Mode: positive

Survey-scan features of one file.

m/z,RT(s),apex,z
112.957,4,1.4e1,-
135.946,4,1.0e1,-
145.932,6,2.2e1,-
159.971,6,1.1e1,-
143.963,7,1.7e1,-
135.946,9,1.1e1,-
145.928,9,2.3e1,-
186.962,11,2.4e1,-
143.958,12,2.1e1,-
142.966,13,1.6e1,-
118.941,13,1.5e1,-
186.957,14,2.2e1,-
145.930,15,2.1e1,-
117.932,15,3.0e1,-
139.965,15,1.3e1,-
117.936,16,2.5e1,-
135.948,18,1.4e1,-
258.884,21,1.3e1,-
135.943,23,1.0e1,-
128.954,24,3.6e1,-
142.961,24,1.6e1,-
128.950,27,4.2e1,-
135.948,29,1.0e1,-
114.968,29,1.1e1,-
143.958,30,1.9e1,-
117.934,30,2.6e1,-
195.914,32,1.1e1,-
111.027,32,1.1e1,-
145.930,34,2.9e1,-
139.968,34,1.4e1,-
118.943,34,1.3e1,-
145.926,36,2.0e1,-
186.962,38,1.7e1,-
135.944,38,1.2e1,-
158.962,39,5.8e1,-
128.952,39,3.9e1,-
129.139,41,1.7e1,-
143.963,42,2.3e1,-
186.957,42,1.5e1,-
524.895,42,5.3e1,-
445.824,42,5.1e1,-
411.916,42,4.8e1,-
105.005,42,3.9e1,-
610.882,42,3.1e1,-
568.839,42,2.9e1,-
156.011,42,2.2e1,-
759.807,42,1.8e1,-
367.871,42,1.7e1,-
113.012,42,1.5e1,-
944.736,42,1.0e1,-
246.865,42,1.0e1,-
412.918,43,5.4e1,-
301.896,43,4.8e1,-
441.871,43,4.7e1,-
525.901,43,4.7e1,-
296.938,43,4.1e1,-
452.892,43,3.9e1,-
132.998,43,3.6e1,-
481.847,43,3.6e1,-
298.934,43,3.5e1,-
612.880,43,3.4e1,-
185.961,43,3.0e1,-
216.908,43,3.0e1,-
328.892,43,3.0e1,-
785.798,43,2.9e1,-
115.989,43,2.5e1,-
496.907,43,2.5e1,-
145.944,43,2.5e1,-
203.919,43,2.4e1,-
116.986,43,2.3e1,-
233.921,43,2.2e1,-
227.984,43,1.6e1,-
398.827,43,1.4e1,-
113.965,43,5.7e1,-
244.865,43,5.4e1,-
443.870,43,4.8e1,-
123.040,43,4.0e1,-
703.774,43,3.9e1,-
557.846,43,3.8e1,-
130.018,43,3.0e1,-
285.893,43,2.7e1,-
570.833,43,2.6e1,-
529.868,43,2.5e1,-
153.034,43,2.3e1,-
754.855,43,2.1e1,-
783.813,43,1.8e1,-
401.822,43,1.3e1,-
100.934,43,1.1e1,-
100.026,44,4.2e1,-
102.018,44,1.1e1,-
117.945,44,3.7e1,-
1007.530,48,5.2e1,-
942.527,48,5.8e1,-
484.701,50,4.7e1,-
176.892,50,3.1e1,-
304.149,50,2.3e1,-
133.059,51,5.4e1,-
544.729,51,3.7e1,-
149.064,51,4.7e1,-
120.064,51,3.5e1,-
298.995,51,2.2e1,-
560.173,51,1.4e1,-
456.864,52,2.0e1,-
109.029,52,1.0e1,-
118.084,53,3.9e1,-
249.035,54,4.9e1,-
166.912,54,1.8e1,-
120.068,56,1.6e1,-
133.057,56,3.9e1,-
867.768,56,3.7e1,-
112.049,57,5.4e1,-
712.693,57,4.9e1,-
219.096,57,4.1e1,-
1391.419,57,3.8e1,-
115.038,57,3.4e1,-
189.035,57,2.7e1,-
1043.365,57,2.5e1,-
136.061,57,5.4e1,-
134.042,57,4.7e1,-
152.057,57,4.6e1,-
448.158,57,2.7e1,-
1050.322,57,2.6e1,-
143.037,57,1.4e1,-
1185.256,58,3.9e1,-
542.136,58,3.3e1,-
354.096,58,2.3e1,-
362.996,58,2.9e1,-
843.135,59,4.4e1,-
495.013,59,4.4e1,-
210.940,59,2.7e1,-
463.060,59,2.6e1,-
501.028,60,5.7e1,-
367.998,60,2.0e1,-
897.069,60,1.5e1,-
497.012,60,1.4e1,-
486.049,60,2.3e1,-
433.018,60,1.8e1,-
838.144,60,1.5e1,-
105.108,60,1.2e1,-
194.971,60,1.2e1,-
230.991,61,2.4e1,-
533.062,61,2.0e1,-
203.048,61,2.0e1,-
174.890,61,1.9e1,-
460.194,61,3.1e1,-
291.019,61,1.9e1,-
493.027,62,1.0e1,-
184.067,62,1.1e1,-
305.998,63,2.3e1,-
837.103,63,2.0e1,-
277.032,65,5.9e1,-
278.975,65,1.9e1,-
231.972,65,1.7e1,-
291.012,66,2.4e1,-
286.921,66,1.4e1,-
215.014,67,1.2e1,-
130.973,67,1.1e1,-
321.959,67,4.2e1,-
189.039,67,2.4e1,-
205.948,68,3.0e1,-
326.969,68,1.2e1,-
210.935,68,1.0e1,-
361.994,69,2.1e1,-
129.015,70,1.1e1,-
185.003,71,1.3e1,-
276.116,71,5.1e1,-
382.081,71,2.7e1,-
325.039,72,2.8e1,-
143.035,74,1.0e1,-
158.963,75,2.8e1,-
514.126,75,2.3e1,-
382.080,76,1.5e1,-
152.053,77,4.3e1,-
263.011,78,4.7e1,-
460.195,78,1.4e1,-
101.023,79,2.4e1,-
143.958,79,1.0e1,-
136.060,79,4.8e1,-
161.091,80,5.8e1,-
364.067,80,5.7e1,-
203.053,80,1.0e1,-
157.008,80,2.4e1,-
186.955,80,1.0e1,-
148.058,81,1.5e1,-
111.030,82,1.1e1,-
227.018,82,4.7e1,-
465.972,83,1.4e1,-
141.019,84,1.4e1,-
111.025,84,1.1e1,-
129.018,84,1.1e1,-
307.024,85,2.7e1,-
115.037,85,1.2e1,-
104.055,86,3.0e1,-
231.010,86,2.3e1,-
263.009,86,1.1e1,-
113.024,86,1.5e1,-
143.960,87,1.3e1,-
141.959,88,3.7e1,-
134.043,88,1.0e1,-
130.963,88,1.8e1,-
128.954,88,1.8e1,-
449.968,89,4.7e1,-
222.060,89,2.8e1,-
450.974,90,3.5e1,-
141.017,90,3.4e1,-
123.010,90,1.3e1,-
143.033,90,4.1e1,-
113.022,90,3.7e1,-
125.023,90,3.5e1,-
462.975,90,3.0e1,-
405.978,91,4.2e1,-
130.021,91,1.2e1,-
111.007,92,5.8e1,-
263.957,92,2.6e1,-
193.030,92,1.3e1,-
157.011,92,5.4e1,-
175.023,92,3.4e1,-
263.952,92,3.1e1,-
451.984,92,1.7e1,-
230.989,93,4.6e1,-
287.972,93,2.4e1,-
433.970,93,1.4e1,-
435.972,93,1.4e1,-
394.976,93,3.6e1,-
201.954,93,3.3e1,-
147.026,93,2.6e1,-
682.894,93,1.9e1,-
143.952,93,1.0e1,-
409.012,94,2.4e1,-
682.915,94,2.3e1,-
391.984,94,2.6e1,-
248.026,94,2.0e1,-
216.019,94,1.5e1,-
104.105,94,1.3e1,-
322.083,95,2.4e1,-
291.954,96,2.2e1,-
406.137,96,1.9e1,-
391.963,96,1.2e1,-
673.171,96,1.1e1,-
229.154,97,2.6e1,1
242.991,98,1.2e1,-
175.107,99,1.5e1,-
169.011,100,1.1e1,-
187.109,100,1.0e1,-
337.587,100,2.5e1,-
211.959,101,2.8e1,-
338.085,101,2.4e1,-
247.043,101,1.6e1,-
130.047,102,5.5e1,-
228.963,102,5.4e1,-
348.068,102,2.7e1,-
153.038,102,1.8e1,-
158.962,104,3.5e1,-
145.930,104,1.4e1,-
114.968,104,1.1e1,-
143.957,105,1.9e1,-
229.028,105,1.1e1,-
111.023,106,1.2e1,-
117.935,106,1.0e1,-
182.083,108,3.2e1,-
292.132,108,2.2e1,-
696.065,108,2.2e1,-
138.998,108,1.2e1,-
364.068,108,1.0e1,-
158.962,108,3.6e1,-
152.058,108,1.5e1,-
338.098,108,1.2e1,-
385.080,109,4.8e1,-
538.119,109,3.4e1,-
360.135,109,1.2e1,-
130.965,110,3.7e1,-
128.950,110,2.4e1,-
115.037,110,1.1e1,-
229.151,110,3.1e1,-
128.952,110,2.8e1,-
145.928,110,1.5e1,-
114.970,110,1.4e1,-
267.060,111,2.9e1,-
141.958,112,4.6e1,-
308.082,113,4.8e1,-
667.073,113,2.1e1,-
119.048,113,5.7e1,-
666.073,113,2.6e1,-
217.951,113,2.3e1,-
261.057,113,1.7e1,-
319.969,113,1.1e1,-
269.158,114,5.2e1,-
189.957,114,4.5e1,-
328.154,114,2.1e1,-
275.011,114,1.5e1,-
259.039,114,5.2e1,-
159.027,115,1.9e1,-
199.936,115,1.3e1,-
535.188,115,1.2e1,-
270.157,115,1.0e1,-
241.153,115,3.4e1,-
170.039,116,3.8e1,-
158.959,117,5.4e1,-
205.030,117,2.6e1,-
229.152,117,2.5e1,-
116.069,117,1.3e1,-
186.958,117,1.0e1,-
139.020,117,1.1e1,-
121.063,119,1.6e1,-
247.127,120,3.4e1,-
219.131,120,3.0e1,-
139.022,120,1.3e1,-
649.220,121,1.6e1,-
311.113,121,1.7e1,-
128.953,122,3.8e1,-
288.198,122,2.0e1,-
115.963,122,1.0e1,-
116.074,123,1.5e1,-
261.053,124,1.5e1,-
193.130,124,1.4e1,-
186.079,124,1.1e1,-
141.959,126,4.5e1,-
114.969,126,1.3e1,-
261.147,127,3.6e1,-
246.143,127,1.5e1,-
115.967,127,1.0e1,-
171.031,128,1.0e1,-
550.110,129,1.9e1,-
422.105,129,1.7e1,-
113.965,130,4.4e1,-
111.021,131,1.7e1,-
574.139,132,1.9e1,-
186.961,132,1.9e1,-
570.133,133,2.1e1,-
112.957,133,1.2e1,-
221.090,133,1.1e1,-
574.121,134,1.0e1,-
150.058,135,1.1e1,-
139.023,136,1.1e1,-
296.125,137,2.0e1,-
145.928,137,1.2e1,-
121.028,137,1.1e1,-
112.953,139,1.0e1,-
283.126,141,3.2e1,-
286.139,142,1.7e1,-
179.046,143,1.4e1,-
158.002,143,1.0e1,-
217.154,144,3.2e1,-
145.930,144,1.3e1,-
186.956,145,2.9e1,-
179.052,145,1.6e1,-
114.971,147,1.2e1,-
141.957,148,3.3e1,-
111.983,149,1.1e1,-
434.160,151,2.3e1,-
111.019,151,2.1e1,-
286.170,151,1.8e1,-
171.027,151,2.4e1,-
189.959,152,1.6e1,-
103.053,154,3.8e1,-
186.958,156,2.2e1,-
137.060,156,1.7e1,-
179.060,156,1.6e1,-
348.173,156,1.2e1,-
434.162,157,4.2e1,-
295.128,157,1.4e1,-
112.957,158,1.3e1,-
158.002,159,1.1e1,-
203.137,160,4.1e1,-
130.966,160,4.9e1,-
249.121,160,2.0e1,-
382.160,160,2.0e1,-
143.956,163,1.3e1,-
114.967,163,1.1e1,-
111.018,165,2.0e1,-
169.976,165,1.0e1,-
141.960,165,3.8e1,-
516.220,167,1.3e1,-
260.158,167,3.3e1,-
243.134,167,2.3e1,-
330.997,167,2.1e1,-
404.142,167,2.1e1,-
114.967,169,1.2e1,-
115.965,170,1.2e1,-
220.055,171,1.8e1,-
132.099,172,1.5e1,-
339.070,172,1.1e1,-
235.148,174,3.2e1,-
229.152,175,1.6e1,-
139.025,175,1.2e1,-
130.966,176,4.2e1,-
360.204,176,2.1e1,-
243.129,176,3.9e1,-
342.207,176,3.1e1,-
114.970,176,1.3e1,-
135.096,176,1.2e1,-
243.136,177,2.0e1,-
130.964,178,4.8e1,-
332.213,178,1.6e1,-
115.967,179,1.0e1,-
229.150,180,1.5e1,-
186.957,181,3.0e1,-
141.958,182,4.2e1,-
158.000,182,1.1e1,-
261.125,182,2.4e1,-
